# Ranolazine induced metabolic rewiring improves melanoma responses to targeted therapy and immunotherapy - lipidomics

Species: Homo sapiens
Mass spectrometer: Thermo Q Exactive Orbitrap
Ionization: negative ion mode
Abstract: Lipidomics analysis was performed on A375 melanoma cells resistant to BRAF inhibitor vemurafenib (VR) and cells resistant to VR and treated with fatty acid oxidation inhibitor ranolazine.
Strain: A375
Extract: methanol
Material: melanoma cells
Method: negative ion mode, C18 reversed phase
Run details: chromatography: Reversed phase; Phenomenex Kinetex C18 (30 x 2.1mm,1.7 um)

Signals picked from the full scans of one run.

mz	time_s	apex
209.8494	47	9.9e3
303.1452	47	9.1e3
142.0862	47	8.7e3
189.9788	47	7.9e3
153.1023	47	6.4e4
159.9746	47	4.2e4
181.9464	47	3.5e4
182.0815	47	2.0e4
132.9222	47	1.7e4
133.0395	47	1.5e4
225.1241	47	1.5e4
183.0767	47	1.4e4
239.1399	47	1.3e4
289.1295	47	1.2e4
613.3745	47	1.1e4
147.0189	47	1.1e4
152.0343	47	1.1e4
456.8470	47	1.1e4
400.1413	48	4.2e4
144.0655	48	2.7e4
169.1226	48	2.5e4
145.0495	48	2.3e4
196.8943	48	2.0e4
156.0656	48	1.7e4
301.9062	48	1.5e4
250.1559	48	1.3e4
144.0737	48	1.2e4
255.2469	48	1.2e4
188.1286	48	1.0e4
175.0869	48	1.0e4
202.1079	48	9.0e3
483.0565	48	8.6e4
390.1316	48	3.6e4
456.1157	48	2.9e4
220.9956	48	2.7e4
170.0814	48	1.7e4
185.0924	48	1.5e4
313.2390	48	1.3e4
385.1869	48	1.1e4
253.1808	48	1.1e4
180.8551	48	9.4e3
221.1040	48	9.3e3
178.0978	48	9.8e4
137.0709	48	7.3e4
251.0924	48	6.6e4
125.0708	48	4.1e4
715.2759	48	3.3e4
417.0602	48	3.1e4
433.1493	48	2.2e4
482.0602	48	2.2e4
192.1137	48	2.1e4
416.9137	48	2.1e4
203.0929	48	2.0e4
221.1291	48	1.9e4
158.0813	48	1.8e4
250.1197	48	1.7e4
146.0713	48	1.7e4
152.0706	48	1.7e4
235.1197	48	1.5e4
165.1024	48	1.5e4
180.0771	48	1.5e4
137.0233	48	1.3e4
260.9756	48	1.2e4
161.0447	48	1.2e4
198.9048	48	1.1e4
168.0769	48	1.1e4
236.9481	48	1.0e4
239.0670	48	9.9e3
389.1826	48	9.0e3
170.0926	48	8.9e3
143.0814	48	7.8e3
222.1244	49	2.7e4
459.0620	49	2.2e4
191.0931	49	1.7e4
211.1447	49	1.5e4
261.1351	49	1.3e4
163.0391	49	1.2e4
161.0711	49	1.1e4
233.1036	49	9.8e3
314.1977	49	9.6e3
219.1245	49	9.3e3
218.9987	49	8.6e3
401.1452	49	1.1e4
475.0715	49	1.1e4
415.0936	49	9.9e3
174.9917	49	3.4e4
232.1089	49	1.1e4
209.0928	49	1.1e4
131.0603	49	1.0e4
166.0613	49	1.0e4
174.1127	49	9.0e3
283.1190	49	8.9e3
176.8583	50	1.9e4
174.9332	50	1.5e4
169.0498	50	9.3e3
194.9052	50	1.2e5
198.1130	50	1.4e4
138.0661	50	9.8e3
206.0930	51	1.9e4
417.3891	51	1.4e4
178.8835	51	1.2e4
144.0556	51	1.2e4
210.8482	51	1.1e4
236.1041	51	1.0e4
305.1613	51	9.3e3
347.2078	51	8.3e3
136.8905	51	1.3e5
232.9752	51	4.1e4
174.0664	51	1.3e4
178.8582	51	2.5e4
179.1012	51	1.0e4
199.1083	51	1.0e4
216.1138	51	8.9e3
193.1087	51	8.9e3
188.1286	51	8.1e3
203.9042	51	7.2e3
133.0131	51	7.0e3
127.0865	52	4.5e4
183.1131	52	4.1e4
255.2466	52	1.3e4
195.0769	52	9.1e3
134.0348	52	1.8e4
197.1290	52	1.6e4
258.9132	52	9.3e3
232.0614	52	8.8e3
226.1196	52	8.5e3
223.1085	52	7.5e3
417.2435	53	2.3e4
132.8990	53	1.9e4
171.1130	53	1.5e4
177.0662	53	8.1e3
180.8588	53	3.8e4
213.1241	53	9.2e3
139.0390	53	1.1e4
147.0664	53	1.0e4
185.0925	53	9.1e3
168.1134	53	9.0e3
344.2443	53	7.9e3
362.9698	54	1.7e4
168.0658	54	1.3e4
187.0091	54	8.3e3
347.1712	54	8.0e3
198.9049	54	7.5e3
150.8885	54	2.1e4
255.2456	54	1.1e4
254.9589	54	8.9e3
313.1297	54	7.8e3
127.0136	54	7.0e3
403.1970	55	7.6e3
318.9801	55	5.4e4
286.1664	55	8.0e3
182.8559	55	1.3e4
179.8595	55	1.3e4
189.9789	55	8.0e3
149.0809	55	7.6e3
226.1195	55	7.4e3
201.9057	56	3.9e4
203.9041	56	9.6e3
417.3907	56	9.5e3
192.9107	56	7.1e3
163.0391	56	6.4e3
189.0773	56	9.4e3
198.9173	56	8.0e3
137.0596	56	6.4e3
255.2463	56	1.3e4
205.0977	56	8.6e3
333.1557	57	7.4e3
165.0185	57	7.0e3
361.2426	57	1.3e4
257.1507	57	9.6e3
357.1347	58	6.8e4
135.8937	58	4.5e4
137.8907	58	1.8e4
131.0352	58	9.9e3
161.0348	58	8.7e3
208.8483	58	7.8e3
206.8502	58	7.7e3
212.8490	58	1.4e4
229.0117	58	7.6e3
235.1198	58	7.5e3
143.0201	58	7.4e3
174.9462	58	6.9e3
194.0817	58	7.6e3
262.1562	58	7.4e3
219.1247	58	7.2e3
202.1079	58	6.3e3
241.0725	58	6.1e3
287.9944	59	7.5e3
270.1460	59	7.0e3
236.1042	59	6.9e3
226.1447	59	6.5e3
196.0974	59	6.3e3
200.0925	59	6.0e3
235.9790	60	1.6e4
259.0824	60	7.8e3
255.0876	60	7.3e3
177.0662	60	6.8e3
314.1977	60	1.0e4
331.2129	60	7.8e3
341.1970	60	6.3e3
